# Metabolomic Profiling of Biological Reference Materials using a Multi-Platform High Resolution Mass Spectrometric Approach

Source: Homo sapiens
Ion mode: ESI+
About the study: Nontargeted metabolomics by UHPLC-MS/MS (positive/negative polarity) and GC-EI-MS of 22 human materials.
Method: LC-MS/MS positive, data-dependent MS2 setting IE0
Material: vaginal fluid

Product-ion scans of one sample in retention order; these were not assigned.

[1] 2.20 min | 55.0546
55.0545   100%
53.0389   34%
53.0025   14%
51.0231   2%

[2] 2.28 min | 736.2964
232.1290   100%
133.0607   58%
72.0808   29%
215.1024   19%

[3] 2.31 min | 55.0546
55.0546   100%
53.0389   34%
53.0025   13%

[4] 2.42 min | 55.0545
55.0546   100%
53.0390   35%
53.0026   14%

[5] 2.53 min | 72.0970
55.0546   100%
57.0576   31%
56.0498   5%

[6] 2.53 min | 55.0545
55.0546   100%
53.0390   40%
53.0025   16%
51.0234   2%

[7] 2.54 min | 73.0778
56.0579   100%
55.0546   29%
58.0609   18%
57.0576   6%

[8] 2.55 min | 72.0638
55.0546   100%
57.0576   31%
56.0498   5%

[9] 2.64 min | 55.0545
55.0546   100%
53.0390   36%
53.0026   15%

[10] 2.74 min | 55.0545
55.0546   100%
53.0390   35%
53.0026   15%
51.0233   2%

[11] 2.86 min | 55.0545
55.0546   100%
53.0389   33%
53.0026   15%
51.0234   2%

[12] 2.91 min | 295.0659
159.0277   100%
259.0471   19%
199.0148   8%
234.9905   5%

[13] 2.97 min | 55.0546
55.0546   100%
53.0390   38%
53.0026   16%
51.0233   2%

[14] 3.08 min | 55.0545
55.0546   100%
53.0389   38%
53.0025   14%
51.0233   2%

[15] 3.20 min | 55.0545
55.0545   100%
53.0389   36%
53.0025   14%
53.0137   2%

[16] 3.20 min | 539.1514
316.1001   100%
246.0406   36%
298.0891   20%
208.0578   8%
410.1037   7%
299.0728   7%
237.9564   4%
317.0833   4%

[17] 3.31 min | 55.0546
55.0546   100%
53.0390   41%
53.0026   14%

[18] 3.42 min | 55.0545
55.0545   100%
53.0389   37%
53.0025   14%

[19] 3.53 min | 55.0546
55.0546   100%
53.0389   38%
53.0025   13%

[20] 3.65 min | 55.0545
55.0546   100%
53.0389   35%
53.0026   13%

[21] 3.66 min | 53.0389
53.0389   100%
51.0233   7%
50.0155   3%

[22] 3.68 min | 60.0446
60.0447   100%
54.0058   1%
56.0373   1%
51.0739   1%

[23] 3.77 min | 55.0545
55.0546   100%
53.0389   39%
53.0026   15%
51.0233   2%

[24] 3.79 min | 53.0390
53.0389   100%
51.0233   6%
50.0155   3%

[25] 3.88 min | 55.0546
55.0546   100%
53.0390   35%
53.0026   14%

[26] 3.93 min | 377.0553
259.0294   100%
277.0399   96%
324.1274   11%
359.1629   7%
241.0177   6%
291.8763   5%
99.9434   5%
220.2405   5%

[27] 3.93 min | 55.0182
55.0182   100%
53.0390   62%
53.0026   25%
51.0233   3%

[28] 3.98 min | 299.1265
198.9721   100%
170.9765   69%
252.9821   53%
280.9780   28%
254.0679   11%
180.9470   9%
224.9870   6%
116.9661   5%
152.9661   5%

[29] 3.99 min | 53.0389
53.0389   100%
51.0233   7%
50.0155   3%

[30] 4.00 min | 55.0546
55.0546   100%
53.0390   35%
53.0026   15%
51.0234   2%

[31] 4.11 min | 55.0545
55.0546   100%
53.0389   39%
53.0026   16%
51.0232   2%

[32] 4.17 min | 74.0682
56.0579   100%
74.0681   26%
56.0498   19%
57.0338   9%
57.0450   5%

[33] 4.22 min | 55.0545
55.0546   100%
53.0390   35%
53.0026   15%
51.0234   1%

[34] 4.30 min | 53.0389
53.0389   100%
51.0233   7%
50.0155   3%

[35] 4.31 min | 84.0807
56.0498   100%
84.0808   84%

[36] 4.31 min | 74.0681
56.0579   100%
74.0680   26%
56.0498   20%
57.0338   9%
57.0450   5%

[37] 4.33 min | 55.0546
55.0546   100%
53.0389   38%
53.0025   16%
53.0138   2%

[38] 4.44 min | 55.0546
55.0546   100%
53.0389   34%
53.0026   15%

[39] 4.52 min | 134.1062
86.0964   100%
88.1028   35%
87.0996   19%
88.0969   6%
134.1067   5%

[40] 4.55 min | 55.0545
55.0546   100%
53.0389   38%
53.0026   17%
51.0233   2%

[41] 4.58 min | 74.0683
56.0579   100%
74.0680   25%
56.0499   22%
57.0338   9%
57.0451   5%

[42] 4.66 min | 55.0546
55.0546   100%
53.0390   36%
53.0026   15%
51.0234   3%

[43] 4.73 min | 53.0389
53.0389   100%
51.0233   6%
50.0155   2%

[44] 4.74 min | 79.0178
56.9651   100%
76.5152   27%
67.5100   26%
53.0026   23%
53.0390   18%
55.0183   9%
79.0214   7%
77.0389   5%
61.0399   4%
51.0236   4%
58.5049   4%

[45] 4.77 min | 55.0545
55.0546   100%
53.0390   36%
53.0026   16%
51.0233   2%

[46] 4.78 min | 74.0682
56.0579   100%
74.0681   29%
56.0499   25%
57.0338   10%
57.0450   5%
54.0423   4%

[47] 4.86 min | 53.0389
53.0389   100%
51.0233   8%
50.0154   3%

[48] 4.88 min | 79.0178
56.9651   100%
67.5100   21%
53.0025   20%
76.5151   19%
53.0389   14%
55.0182   6%
79.0211   4%
52.0312   4%

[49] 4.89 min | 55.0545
55.0546   100%
53.0390   35%
53.0025   14%

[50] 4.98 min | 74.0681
56.0579   100%
74.0681   25%
56.0498   22%
57.0338   7%
57.0450   6%

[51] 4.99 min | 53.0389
53.0389   100%
51.0233   8%
50.0154   3%
